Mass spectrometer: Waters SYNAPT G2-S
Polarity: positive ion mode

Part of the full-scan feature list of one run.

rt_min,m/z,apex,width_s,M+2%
1.03,385.2286,4.5e3,15,-
1.03,327.1825,3.8e3,34,-
1.03,520.3301,3.7e3,14,-
1.05,327.2241,7.8e3,21,-
1.05,495.3072,3.9e3,7,-
1.05,473.3463,3.5e3,17,-
1.05,437.2052,3.0e3,7,-
1.05,761.4687,2.8e3,9,-
1.07,397.3819,3.3e3,11,-
1.07,909.6496,3.0e3,8,-
1.07,512.4147,2.9e3,10,-
1.09,511.3201,5.5e3,5,-
1.09,525.2886,3.3e3,31,-
1.09,875.5353,3.2e3,15,-
1.09,240.8902,3.1e3,9,-
1.09,216.8723,3.1e3,9,-
1.10,614.0612,3.0e3,9,-
1.14,365.2659,1.0e4,14,-
1.14,467.2498,3.9e3,30,-
1.14,234.8840,3.0e3,26,-
1.16,601.5189,3.9e3,14,-
1.16,396.1718,3.5e3,24,-
1.17,531.2590,4.4e3,27,-
1.17,393.2970,3.8e3,11,-
1.17,443.2250,3.7e3,17,-
1.17,401.2347,3.6e3,7,-
1.17,423.3454,3.3e3,28,-
1.19,131.9303,3.3e3,37,-
1.19,250.1783,3.0e3,7,-
1.21,437.3607,3.7e3,30,-
1.21,843.3980,3.6e3,15,-
1.21,310.1724,3.5e3,22,-
1.21,427.2138,3.4e3,22,-
1.22,497.3082,3.9e3,17,-
1.22,696.6491,3.3e3,15,-
1.22,437.3135,3.1e3,9,-
1.24,543.1152,3.1e3,5,-
1.26,481.3463,4.4e3,24,-
1.26,565.3895,4.0e3,27,-
1.29,511.3282,9.5e3,14,-
1.29,553.3687,6.9e3,41,-
1.29,501.2286,3.2e3,8,-
1.29,563.3055,2.9e3,8,-
1.31,565.3470,6.6e3,13,-
1.31,395.2216,3.7e3,22,-
1.31,438.2664,3.3e3,7,-
1.33,547.2323,3.7e3,13,-
1.33,327.1834,3.6e3,6,-
1.33,582.4028,3.6e3,12,-
1.33,447.3471,3.3e3,5,-
1.34,431.2303,5.0e3,53,-
1.36,617.5135,3.2e3,32,-
1.36,437.2065,3.1e3,8,-
1.36,240.8904,3.1e3,17,-
1.36,314.1428,2.9e3,15,-
1.38,497.3948,4.5e3,20,-
1.38,747.4901,3.7e3,22,-
1.38,614.0618,3.2e3,12,-
1.38,284.1399,3.0e3,6,-
1.38,612.5061,2.9e3,14,-
1.40,393.2080,5.6e3,30,-
1.40,444.4025,3.6e3,28,-
1.40,523.3372,3.5e3,9,-
1.40,311.2575,3.2e3,8,-
1.41,385.2304,5.0e3,8,-
1.41,360.2023,4.1e3,10,-
1.45,679.4595,3.7e3,18,-
1.45,475.3197,3.6e3,19,-
1.45,204.8891,3.4e3,29,-
1.45,520.3304,3.3e3,7,-
1.45,456.3176,3.1e3,9,-
1.45,398.2356,3.0e3,7,-
1.47,353.1762,4.0e3,27,-
1.47,617.3224,3.5e3,13,-
1.48,535.3372,5.7e3,53,-
1.48,465.3473,5.1e3,42,-
1.48,452.2845,3.9e3,21,-
1.50,495.3067,4.4e3,26,-
1.52,608.3942,3.2e3,16,-
1.52,695.6376,3.0e3,16,-
1.52,875.5362,3.0e3,9,-
1.52,438.2677,2.9e3,7,-
1.55,499.3372,4.6e3,22,-
1.55,443.2247,3.6e3,15,-
1.55,325.2730,3.1e3,6,-
1.57,423.2003,3.3e3,18,-
1.57,491.3127,3.2e3,10,-
1.57,296.2953,3.2e3,15,-
1.57,519.4043,3.0e3,17,-
1.57,127.1485,2.9e3,7,-
1.60,374.1896,3.8e3,59,-
1.60,515.3597,3.5e3,19,-
1.60,614.0624,3.0e3,8,-
1.60,86.9531,2.9e3,13,-
1.62,593.4281,3.4e3,42,-
1.64,385.2285,5.0e3,25,-
1.64,691.4272,4.0e3,24,-
1.64,531.2612,3.4e3,10,-
1.64,460.1816,3.3e3,5,-
1.64,525.2886,3.0e3,7,-
